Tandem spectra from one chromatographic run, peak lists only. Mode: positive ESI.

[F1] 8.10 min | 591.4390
{"peak_list": [[393.361, 32], [411.372, 901], [412.376, 313], [413.381, 51], [429.384, 38], [589.442, 999], [591.448, 86]]}

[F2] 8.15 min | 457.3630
{"peak_list": [[109.105, 12], [135.121, 11], [149.065, 10], [175.155, 13], [177.166, 10], [189.170, 12], [403.353, 11], [421.355, 72], [422.357, 20], [437.350, 38], [439.369, 37], [440.381, 10], [455.263, 9], [455.360, 147], [457.362, 999]]}

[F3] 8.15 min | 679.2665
{"peak_list": [[337.113, 461], [338.115, 113], [365.145, 999], [366.148, 244], [677.455, 38], [677.486, 34]]}

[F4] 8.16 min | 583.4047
{"peak_list": [[227.136, 28], [261.132, 20], [267.166, 35], [337.109, 19], [447.303, 26], [483.379, 37], [580.375, 30], [581.415, 27], [583.406, 999]]}

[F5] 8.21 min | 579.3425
{"peak_list": [[152.999, 64], [162.983, 59], [180.994, 453], [199.004, 93], [216.995, 86], [219.010, 108], [235.005, 327], [236.011, 35], [237.057, 80], [244.990, 192], [263.001, 999], [264.005, 85], [281.012, 42], [291.070, 55], [319.065, 135], [375.129, 53], [393.139, 50], [449.202, 66]]}

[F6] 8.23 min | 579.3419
{"peak_list": [[152.999, 89], [162.984, 61], [180.994, 507], [191.014, 31], [199.005, 96], [216.994, 81], [219.011, 97], [235.006, 399], [236.008, 35], [237.058, 86], [244.990, 218], [263.001, 999], [264.004, 108], [281.012, 40], [291.070, 35], [293.122, 35], [319.064, 135], [337.077, 35], [375.130, 50], [393.139, 47], [449.203, 67]]}

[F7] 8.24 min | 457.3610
{"peak_list": [[127.040, 99], [137.134, 50], [149.063, 47], [153.019, 75], [171.031, 60], [197.011, 36], [199.026, 311], [200.032, 41], [217.040, 54], [437.343, 49], [439.343, 41], [455.343, 66], [457.359, 999]]}

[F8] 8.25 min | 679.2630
{"peak_list": [[337.112, 550], [338.117, 121], [365.144, 999], [366.148, 258], [367.154, 35], [581.260, 48], [637.321, 42], [677.432, 47]]}

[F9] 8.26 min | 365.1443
{"peak_list": [[163.079, 52], [243.105, 53], [365.144, 999]]}

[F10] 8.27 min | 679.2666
{"peak_list": [[337.112, 537], [338.115, 104], [365.144, 999], [366.147, 217], [367.150, 44], [581.253, 148], [582.261, 34], [637.322, 88]]}

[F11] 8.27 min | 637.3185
{"peak_list": [[147.120, 68], [239.051, 38], [295.114, 37], [325.206, 258], [326.210, 35], [337.031, 271], [337.113, 174], [393.095, 285], [394.101, 40], [449.162, 30], [469.122, 38], [470.131, 44], [525.189, 315], [526.198, 94], [581.255, 999], [582.259, 391], [583.264, 60], [635.433, 34], [637.320, 387]]}

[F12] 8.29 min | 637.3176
{"peak_list": [[147.121, 76], [239.048, 42], [325.206, 311], [326.205, 78], [337.032, 210], [337.114, 221], [338.035, 48], [338.113, 65], [393.093, 290], [469.127, 73], [525.193, 331], [526.195, 94], [581.256, 999], [582.258, 297], [583.261, 32], [634.455, 49], [635.421, 56], [637.319, 351]]}

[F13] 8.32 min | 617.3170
{"peak_list": [[167.070, 48], [179.073, 112], [259.038, 108], [269.142, 224], [270.146, 36], [275.034, 49], [289.948, 26], [309.960, 27], [315.103, 195], [316.105, 34], [317.178, 44], [331.099, 53], [333.953, 29], [337.110, 36], [389.181, 58], [390.181, 24], [393.980, 95], [395.975, 25], [413.987, 77], [415.985, 52], [455.996, 72], [457.999, 26], [476.007, 80], [477.999, 173], [487.182, 47], [515.246, 45], [540.016, 477], [543.241, 59], [558.029, 180], [561.256, 162], [562.259, 34], [613.433, 27], [613.923, 59], [614.445, 61], [615.446, 99], [617.320, 999]]}

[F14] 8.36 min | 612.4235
{"peak_list": [[167.067, 12], [179.072, 24], [180.994, 12], [209.061, 23], [259.038, 32], [269.119, 13], [269.146, 27], [283.271, 17], [315.104, 41], [317.180, 27], [331.101, 27], [337.116, 17], [389.178, 14], [505.346, 18], [515.249, 15], [543.246, 13], [561.254, 24], [609.347, 26], [609.425, 40], [609.478, 14], [609.924, 24], [610.362, 15], [610.398, 17], [610.456, 15], [612.426, 999]]}

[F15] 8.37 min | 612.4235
{"peak_list": [[167.070, 22], [179.073, 19], [180.992, 21], [199.005, 22], [215.131, 18], [259.043, 42], [269.142, 74], [275.036, 25], [315.103, 72], [317.180, 22], [365.147, 15], [389.177, 35], [389.260, 19], [409.132, 18], [487.180, 15], [515.226, 18], [561.251, 35], [609.337, 35], [609.410, 26], [610.327, 16], [610.384, 16], [610.431, 23], [612.425, 999]]}

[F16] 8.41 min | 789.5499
{"peak_list": [[184.076, 39], [310.288, 17], [337.110, 56], [365.139, 42], [445.242, 33], [475.334, 52], [477.348, 17], [551.335, 45], [552.335, 22], [786.549, 20], [787.476, 27], [787.534, 43], [789.549, 999]]}

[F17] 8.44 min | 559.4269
{"peak_list": [[87.047, 35], [519.315, 57], [520.324, 36], [557.366, 43], [557.420, 69], [559.430, 999]]}

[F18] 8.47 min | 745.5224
{"peak_list": [[337.112, 62], [365.141, 29], [742.506, 25], [743.418, 26], [743.491, 51], [743.527, 62], [745.522, 999]]}

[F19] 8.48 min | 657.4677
{"peak_list": [[338.112, 13], [339.116, 10], [611.910, 14], [654.443, 11], [655.414, 11], [655.452, 13], [655.506, 13], [657.467, 999]]}

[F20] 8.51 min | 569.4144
{"peak_list": [[368.361, 20], [567.372, 19], [567.885, 15], [569.412, 999]]}

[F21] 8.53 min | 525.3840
{"peak_list": [[523.372, 117], [525.385, 999]]}

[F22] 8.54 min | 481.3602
{"peak_list": [[478.354, 50], [479.348, 59], [481.358, 999]]}

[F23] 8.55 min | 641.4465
{"peak_list": [[117.094, 13], [305.162, 15], [325.205, 245], [326.209, 48], [337.108, 160], [338.113, 33], [389.262, 14], [638.451, 14], [639.393, 39], [639.443, 36], [641.445, 999]]}

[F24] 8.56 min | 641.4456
{"peak_list": [[117.095, 11], [157.129, 11], [175.136, 10], [261.115, 10], [325.206, 171], [326.207, 25], [337.112, 103], [338.120, 30], [505.351, 11], [638.418, 12], [638.468, 12], [639.416, 25], [641.446, 999]]}

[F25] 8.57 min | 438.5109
{"peak_list": [[311.279, 85], [423.337, 54], [438.514, 999]]}

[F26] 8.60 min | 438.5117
{"peak_list": [[311.281, 46], [438.511, 999]]}

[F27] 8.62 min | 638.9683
{"peak_list": [[314.205, 67], [325.206, 999], [326.211, 188], [337.111, 584], [338.116, 139], [389.237, 70], [635.422, 97], [637.382, 123], [637.439, 238]]}

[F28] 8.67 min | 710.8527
{"peak_list": [[108.086, 46], [117.094, 82], [137.110, 125], [157.122, 96], [175.137, 85], [227.134, 45], [233.182, 59], [337.113, 72], [365.141, 999], [366.147, 346], [367.152, 52], [447.302, 79], [505.349, 77], [563.392, 55], [679.475, 52], [707.410, 106], [707.513, 99], [708.467, 54], [708.515, 121]]}

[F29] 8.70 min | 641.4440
{"peak_list": [[149.063, 32], [305.161, 43], [325.205, 493], [326.208, 129], [337.112, 490], [338.111, 103], [505.344, 32], [639.459, 63], [641.444, 999]]}

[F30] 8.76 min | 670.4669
{"peak_list": [[175.136, 13], [325.203, 45], [365.142, 72], [366.144, 12], [389.261, 15], [447.300, 11], [563.384, 15], [667.420, 30], [667.510, 37], [670.465, 999]]}

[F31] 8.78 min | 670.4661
{"peak_list": [[215.149, 10], [233.177, 9], [291.225, 7], [309.235, 7], [325.203, 35], [365.137, 35], [389.257, 16], [407.215, 12], [505.354, 7], [563.390, 8], [617.319, 8], [621.415, 8], [667.415, 23], [667.520, 20], [668.531, 18], [670.467, 999]]}

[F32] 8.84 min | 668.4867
{"peak_list": [[115.080, 173], [175.137, 290], [313.197, 218], [325.204, 575], [326.210, 180], [337.108, 215], [365.142, 999], [366.148, 200], [407.212, 198], [505.336, 186], [621.433, 182], [665.426, 211], [665.495, 319], [666.488, 204]]}

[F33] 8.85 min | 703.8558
{"peak_list": [[108.088, 41], [115.078, 68], [117.092, 153], [337.114, 71], [349.187, 48], [365.141, 999], [366.142, 250], [384.332, 44], [540.462, 69], [701.523, 288]]}

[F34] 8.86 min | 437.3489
{"peak_list": [[95.090, 10], [119.089, 9], [149.100, 15], [159.117, 10], [173.140, 10], [187.153, 10], [189.168, 10], [231.141, 9], [419.332, 14], [420.344, 13], [435.337, 8], [437.349, 999]]}

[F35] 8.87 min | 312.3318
{"peak_list": [[88.083, 88], [105.036, 236], [116.976, 36], [149.062, 843], [150.066, 66], [159.001, 37], [312.331, 999]]}

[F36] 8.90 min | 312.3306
{"peak_list": [[105.035, 345], [115.967, 49], [116.975, 117], [118.968, 71], [135.083, 119], [139.989, 67], [141.988, 75], [149.063, 999], [312.331, 558]]}

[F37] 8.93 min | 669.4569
{"peak_list": [[169.014, 40], [187.027, 35], [197.012, 35], [325.203, 187], [365.147, 213], [366.147, 74], [666.505, 59], [666.746, 39], [667.093, 44], [667.416, 119], [667.503, 54], [669.457, 999]]}

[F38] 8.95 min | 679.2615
{"peak_list": [[175.135, 32], [337.110, 441], [338.115, 82], [365.141, 999], [366.143, 209], [367.144, 40]]}

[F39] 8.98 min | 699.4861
{"peak_list": [[87.046, 6], [117.092, 27], [157.109, 9], [157.125, 9], [175.136, 15], [186.127, 12], [233.179, 11], [237.003, 8], [331.213, 7], [337.113, 19], [389.244, 6], [447.301, 17], [448.305, 8], [459.330, 14], [505.336, 6], [563.388, 8], [621.428, 16], [678.465, 7], [679.465, 7], [697.465, 6], [699.487, 999]]}

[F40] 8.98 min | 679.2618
{"peak_list": [[99.081, 39], [108.087, 77], [117.093, 76], [157.123, 51], [175.133, 38], [337.109, 538], [338.114, 135], [365.142, 999], [366.145, 251], [367.149, 43]]}

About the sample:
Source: Homo sapiens
Acquired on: maXis
Preparation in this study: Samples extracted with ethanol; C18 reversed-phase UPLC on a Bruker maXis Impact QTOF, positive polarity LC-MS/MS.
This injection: clinical group: healthy late preterm infant; material: skin swab; method: C18 RP-UPLC maXis Impact positive mode
